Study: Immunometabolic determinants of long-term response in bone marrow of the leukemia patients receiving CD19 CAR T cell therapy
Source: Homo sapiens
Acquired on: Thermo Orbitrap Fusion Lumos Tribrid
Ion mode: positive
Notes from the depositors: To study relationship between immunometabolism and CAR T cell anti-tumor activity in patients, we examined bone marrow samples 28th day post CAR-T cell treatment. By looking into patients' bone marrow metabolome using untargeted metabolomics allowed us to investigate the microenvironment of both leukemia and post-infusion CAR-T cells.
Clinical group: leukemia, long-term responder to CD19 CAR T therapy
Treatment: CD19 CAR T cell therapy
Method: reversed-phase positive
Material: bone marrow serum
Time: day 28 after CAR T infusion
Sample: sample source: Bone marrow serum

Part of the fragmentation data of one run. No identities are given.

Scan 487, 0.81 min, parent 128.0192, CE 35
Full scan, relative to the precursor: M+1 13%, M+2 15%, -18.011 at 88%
120.032 5
112.006 9
107.000 50
102.022 50
88.990 100
84.080 5
84.011 30
70.979 51
70.941 3
42.985 6

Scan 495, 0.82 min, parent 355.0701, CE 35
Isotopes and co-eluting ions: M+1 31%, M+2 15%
286.010 14
285.009 5
269.978 8
218.983 3
92.060 9
92.057 11
91.057 67
84.959 3
75.026 3
74.050 12
74.046 15
73.047 100
61.010 3

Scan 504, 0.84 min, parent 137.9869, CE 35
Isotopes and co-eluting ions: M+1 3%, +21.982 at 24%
137.986 11
114.970 41
96.960 25
81.069 6
78.949 100
60.950 3
55.934 3

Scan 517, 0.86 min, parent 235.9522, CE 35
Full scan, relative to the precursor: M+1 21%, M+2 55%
212.935 5
184.941 4
174.956 4
87.099 10
86.096 100
84.959 4
58.065 5

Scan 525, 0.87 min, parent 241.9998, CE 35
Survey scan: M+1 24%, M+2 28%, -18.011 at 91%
218.983 100
200.973 71
190.988 61
172.978 42
162.993 76
154.967 6
153.009 9
144.983 52
134.998 80
126.972 24
116.988 75
98.977 46
93.036 58
86.993 11
84.959 11
82.983 5
81.070 5
76.025 6
75.026 68
69.070 5
68.982 9
55.934 13

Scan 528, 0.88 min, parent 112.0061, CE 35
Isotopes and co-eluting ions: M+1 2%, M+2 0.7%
91.995 74
88.023 81
70.979 84
69.911 81
69.070 86
42.034 100

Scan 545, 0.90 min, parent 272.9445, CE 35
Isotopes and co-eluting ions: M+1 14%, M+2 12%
90.976 100

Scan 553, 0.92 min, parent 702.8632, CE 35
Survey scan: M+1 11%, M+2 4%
430.913 20
362.926 33
294.939 5
226.952 100
158.964 42
90.977 48

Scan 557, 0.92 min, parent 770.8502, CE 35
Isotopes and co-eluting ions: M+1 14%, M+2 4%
498.900 4
430.913 32
362.926 32
294.939 3
226.951 100
158.964 41
90.977 45

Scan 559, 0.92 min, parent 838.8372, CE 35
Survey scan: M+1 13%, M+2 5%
566.888 4
498.900 10
430.913 45
362.926 23
294.939 3
226.951 100
158.964 35
90.977 38

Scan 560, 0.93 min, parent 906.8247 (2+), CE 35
770.849 3
702.862 8
634.875 14
566.888 21
498.901 23
430.913 34
362.926 30
294.939 4
226.951 100
158.964 25

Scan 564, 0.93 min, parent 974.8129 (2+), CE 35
906.824 3
838.837 4
770.850 7
702.863 16
634.875 17
566.888 26
498.901 14
430.913 37
362.926 33
294.939 5
226.951 100
158.964 23

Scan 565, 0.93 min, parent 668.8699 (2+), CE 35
702.861 6
634.875 6
566.888 10
498.900 9
430.913 26
362.926 26
294.939 4
226.951 100
158.964 32
90.976 21

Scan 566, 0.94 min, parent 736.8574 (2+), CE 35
838.837 4
770.850 8
702.863 10
634.876 8
566.888 11
498.901 11
430.914 31
362.926 30
294.939 4
226.951 100
158.964 29

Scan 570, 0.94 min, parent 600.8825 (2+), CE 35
634.875 4
566.888 7
498.901 8
430.913 25
362.926 24
294.939 4
226.952 100
158.964 37
90.977 26

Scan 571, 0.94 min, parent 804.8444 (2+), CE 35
906.824 5
838.837 9
770.850 9
702.863 11
634.876 9
566.888 11
498.901 11
430.914 33
362.926 30
294.939 4
226.952 100
158.964 27

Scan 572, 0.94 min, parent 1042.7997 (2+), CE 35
1178.772 3
1110.786 5
1042.799 5
974.811 5
906.824 5
838.837 7
770.850 12
702.863 23
634.876 21
566.888 20
498.901 15
430.914 37
362.926 35
294.939 5
226.952 100
158.964 22

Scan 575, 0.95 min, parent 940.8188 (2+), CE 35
1178.772 3
1110.786 6
1042.799 7
974.811 7
906.824 9
838.837 9
770.850 9
702.863 11
634.876 10
566.888 14
498.901 13
430.914 37
362.926 31
294.939 5
226.952 100
158.964 26

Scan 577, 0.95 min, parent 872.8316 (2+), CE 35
1042.799 4
974.812 6
906.824 8
838.837 9
770.850 9
702.863 10
634.876 9
566.888 12
498.901 12
430.914 34
362.926 30
294.939 4
226.952 100
158.964 27

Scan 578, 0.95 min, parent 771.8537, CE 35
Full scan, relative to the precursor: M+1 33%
499.904 4
498.900 3
431.917 19
430.913 22
363.929 15
362.926 22
294.939 3
227.955 26
226.952 100
159.967 6
158.964 44
91.980 4
90.977 59

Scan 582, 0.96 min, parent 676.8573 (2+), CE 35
770.847 4
702.862 9
634.874 8
582.861 3
566.887 12
514.874 5
498.900 10
446.887 13
430.913 29
378.899 13
362.926 28
336.926 5
294.938 4
242.925 50
227.954 3
226.951 100
200.952 10
178.291 5
174.938 10
158.964 30
106.950 7
90.976 19

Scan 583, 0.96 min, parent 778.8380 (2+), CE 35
906.825 5
838.837 9
786.824 5
770.850 12
718.837 5
702.863 15
650.850 5
634.876 10
582.863 5
566.888 12
514.875 5
498.901 11
446.888 15
430.914 34
378.900 14
362.926 29
294.939 4
242.925 52
226.952 100
174.938 8
158.964 27
106.950 6

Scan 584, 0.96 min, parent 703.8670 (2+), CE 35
567.891 3
499.904 5
498.900 7
431.917 27
430.913 27
363.930 16
362.926 24
294.939 4
227.955 30
226.952 100
159.967 6
158.964 38
149.623 4
149.613 6
149.603 4

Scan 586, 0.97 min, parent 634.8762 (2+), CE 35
498.900 4
430.913 25
362.925 32
294.938 3
226.951 100
158.964 33
90.976 19

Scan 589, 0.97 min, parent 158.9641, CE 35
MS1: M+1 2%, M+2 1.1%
90.976 100

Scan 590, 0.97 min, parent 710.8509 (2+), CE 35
770.849 7
718.835 3
702.862 11
650.849 4
634.875 9
582.861 5
566.887 11
514.874 5
498.900 10
446.887 13
430.913 31
378.900 14
362.926 32
310.913 3
294.939 4
242.925 53
227.955 3
226.951 100
174.938 9
158.964 29
106.950 8

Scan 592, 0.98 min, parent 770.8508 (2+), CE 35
634.875 3
566.888 9
498.901 17
430.913 40
362.926 33
294.939 4
226.951 100
158.964 28

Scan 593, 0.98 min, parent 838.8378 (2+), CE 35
702.861 6
634.875 10
566.887 23
498.900 16
430.913 44
362.926 28
294.939 5
226.951 100
158.964 25

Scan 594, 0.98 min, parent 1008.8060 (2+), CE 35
1246.760 5
1178.773 7
1110.786 9
1042.798 9
974.812 8
906.824 9
838.837 8
770.850 11
702.863 14
634.876 13
566.888 16
498.901 15
430.913 39
362.926 33
294.939 4
226.951 100
158.964 24

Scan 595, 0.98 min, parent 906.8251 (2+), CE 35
770.849 4
702.862 8
634.875 14
566.888 23
498.901 21
430.913 34
362.926 32
294.939 5
226.951 100
158.964 24

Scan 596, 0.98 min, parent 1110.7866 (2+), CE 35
1314.747 3
1246.759 4
1178.772 6
1110.786 6
1042.798 6
974.811 5
906.824 6
838.837 11
770.850 17
702.863 24
634.876 15
566.888 19
498.901 13
430.914 39
362.926 36
294.939 5
226.951 100
158.964 24

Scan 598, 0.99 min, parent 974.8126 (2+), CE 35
1042.796 3
974.810 3
906.823 4
838.836 4
770.849 7
702.862 17
634.875 17
566.888 28
498.901 15
430.913 38
362.926 34
294.939 5
226.951 100
158.964 22

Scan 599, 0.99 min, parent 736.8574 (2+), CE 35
838.836 4
770.848 7
702.862 9
634.875 7
566.888 10
498.901 10
430.913 29
362.926 28
294.939 4
227.955 3
226.951 100
158.964 30

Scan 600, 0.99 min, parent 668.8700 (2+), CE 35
702.862 7
634.875 6
566.888 10
498.901 9
430.913 27
362.926 27
294.939 4
227.955 3
226.951 100
158.964 32
90.976 21

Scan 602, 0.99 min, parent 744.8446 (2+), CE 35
838.836 5
770.849 8
718.836 4
702.862 12
650.849 4
634.875 9
582.862 5
566.888 10
514.875 4
498.901 10
472.901 4
446.887 13
430.913 30
378.900 13
362.926 30
294.939 4
242.925 49
226.951 100
200.952 8
174.938 9
158.964 27
106.950 6

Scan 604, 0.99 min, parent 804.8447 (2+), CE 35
906.824 6
838.838 9
770.850 9
702.863 11
634.876 8
566.888 11
498.901 11
430.914 35
362.926 31
294.939 4
226.952 100
158.964 28

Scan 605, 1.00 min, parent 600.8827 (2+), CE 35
634.875 4
566.888 8
498.901 8
430.913 23
362.926 25
294.939 3
226.952 100
158.964 36
90.977 25

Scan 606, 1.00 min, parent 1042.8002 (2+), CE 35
1246.760 3
1178.772 4
1110.786 4
1042.798 5
974.812 4
906.824 5
838.837 6
770.850 13
702.863 22
634.875 22
566.888 20
498.901 16
430.913 36
362.926 36
294.939 5
226.951 100
158.964 22

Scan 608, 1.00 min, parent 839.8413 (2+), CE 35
770.849 3
703.866 4
702.861 4
635.878 6
634.875 4
567.891 12
566.887 10
499.904 8
498.901 10
431.917 20
430.913 33
363.930 9
362.926 21
227.955 21
226.952 100
159.967 4
158.964 27
149.626 4
149.616 6
149.606 5

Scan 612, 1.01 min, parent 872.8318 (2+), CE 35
1042.798 4
974.811 5
906.823 7
838.836 11
770.848 9
702.861 11
634.874 9
566.888 12
498.900 13
430.913 38
362.925 30
294.938 4
226.951 100
178.288 7
158.964 26

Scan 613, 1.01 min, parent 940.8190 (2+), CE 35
1178.773 3
1110.784 5
1042.796 7
974.810 6
906.823 8
838.836 9
770.848 10
702.861 9
634.875 8
566.887 12
498.900 12
430.913 34
362.926 30
294.939 5
226.951 100
178.290 8
158.964 23

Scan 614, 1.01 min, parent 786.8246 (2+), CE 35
582.861 10
566.888 3
514.874 21
498.900 6
446.887 46
430.913 17
378.900 39
362.926 14
310.913 6
242.925 100
226.951 54
191.076 5
174.938 15
158.964 14
106.950 10

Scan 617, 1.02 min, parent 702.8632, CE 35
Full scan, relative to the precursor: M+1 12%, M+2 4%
430.913 21
362.926 36
294.939 5
226.951 100
158.964 44
90.977 49

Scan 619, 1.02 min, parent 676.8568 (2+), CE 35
566.888 8
498.902 10
472.808 8
446.888 10
430.914 19
414.851 8
412.854 12
404.822 14
378.900 10
362.926 20
242.925 38
226.951 100
219.083 10
218.920 40
216.922 37
200.952 11
200.040 7
178.292 19
174.938 9
158.964 31
106.950 7
90.976 24

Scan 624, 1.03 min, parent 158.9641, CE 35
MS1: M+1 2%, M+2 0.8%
90.976 100

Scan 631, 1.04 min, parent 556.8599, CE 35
440.433 6
405.750 6
258.817 19
256.820 17
254.823 18
207.014 100
200.859 7
198.862 12
196.865 14
191.040 90
157.947 5
150.013 61
104.982 6
96.921 7
82.945 36
80.948 93

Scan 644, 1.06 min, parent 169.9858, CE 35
169.986 38
152.031 36
124.087 31
124.006 56
109.076 39
96.068 100
92.049 29
65.925 31
43.927 35
42.034 34

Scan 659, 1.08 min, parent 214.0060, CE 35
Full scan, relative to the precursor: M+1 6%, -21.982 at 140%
214.006 100
147.090 16
86.119 18
74.074 16
62.981 52

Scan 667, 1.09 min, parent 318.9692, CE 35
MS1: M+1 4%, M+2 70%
203.052 36
138.906 12
133.061 4
82.945 4
80.948 100

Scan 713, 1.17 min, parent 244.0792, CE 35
244.079 88
203.052 35
177.020 27
143.013 26
141.048 100
126.024 51
98.067 26
80.948 94
78.016 27
73.010 24
59.913 31

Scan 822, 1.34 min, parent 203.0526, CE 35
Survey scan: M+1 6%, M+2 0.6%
203.052 100
162.138 6
116.972 7
103.930 6
100.075 19
99.911 6
74.068 8
70.065 21
67.051 6
60.044 8
43.018 9

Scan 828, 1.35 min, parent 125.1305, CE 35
125.130 4
98.114 4
81.063 3
70.912 4
62.088 11
61.092 100
60.907 3
45.949 4

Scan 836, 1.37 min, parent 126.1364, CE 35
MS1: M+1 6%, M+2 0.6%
82.137 10
81.134 5
80.131 100
64.105 4
62.098 34
62.088 6

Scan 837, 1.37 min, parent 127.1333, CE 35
91.901 10
66.090 13
63.092 100
62.095 43
62.088 74
48.074 11
47.017 11
43.045 12
42.042 10

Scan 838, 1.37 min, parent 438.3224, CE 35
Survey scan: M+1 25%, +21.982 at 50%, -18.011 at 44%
438.321 23
420.312 7
392.317 6
331.203 27
314.198 6
313.193 100
295.182 7
287.213 6
285.198 19
269.203 29
252.177 4
241.208 6
240.201 4
237.179 5
222.158 12
178.079 8
176.066 9
170.100 12
161.045 7
126.136 57
62.088 10
61.092 6

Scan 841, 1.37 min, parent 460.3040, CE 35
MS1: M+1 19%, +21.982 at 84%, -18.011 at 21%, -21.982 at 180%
442.293 6
353.185 77
336.176 6
335.174 100
309.195 7
307.180 6
306.174 21
246.066 83
228.055 18
220.047 7
202.077 16
200.061 19
199.055 14
198.048 6
170.100 56
148.118 19
133.856 5
126.136 11
122.026 5
120.991 5
118.086 6
80.948 5

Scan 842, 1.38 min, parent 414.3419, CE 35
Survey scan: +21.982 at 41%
325.233 4
307.223 89
307.166 6
306.217 3
289.212 50
261.216 3
218.115 28
200.104 100
182.094 33
182.071 5
170.100 10
164.083 10
164.061 6
162.050 4
153.093 8
135.082 15
133.066 5
126.136 7
72.081 5
56.965 14

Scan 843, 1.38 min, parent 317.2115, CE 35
170.100 100

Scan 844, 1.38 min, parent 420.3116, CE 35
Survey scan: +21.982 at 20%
404.726 3
358.801 3
313.227 18
313.192 6
295.217 14
268.262 3
252.137 7
244.066 3
235.058 3
233.056 3
217.068 3
214.181 12
206.131 46
189.235 4
180.806 3
171.103 5
170.100 100
152.060 4
133.147 3
126.136 39
80.947 10
72.081 19

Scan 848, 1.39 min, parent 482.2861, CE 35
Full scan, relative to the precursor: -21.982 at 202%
482.287 5
268.049 4
170.100 100
162.050 4
160.930 3

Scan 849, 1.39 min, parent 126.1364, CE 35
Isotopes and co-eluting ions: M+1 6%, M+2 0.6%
94.027 87
91.951 99
87.065 97
55.899 100
40.991 92

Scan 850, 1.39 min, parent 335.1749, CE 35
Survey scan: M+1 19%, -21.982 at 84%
285.783 29
262.812 27
210.088 63
201.785 35
200.104 58
126.136 39
118.086 64
84.959 88
75.067 29
72.080 100
56.965 26

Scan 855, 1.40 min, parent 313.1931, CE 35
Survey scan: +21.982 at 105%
297.793 50
254.730 45
246.020 42
222.757 63
210.813 43
195.799 42
118.086 59
72.080 100
59.043 42
57.070 53
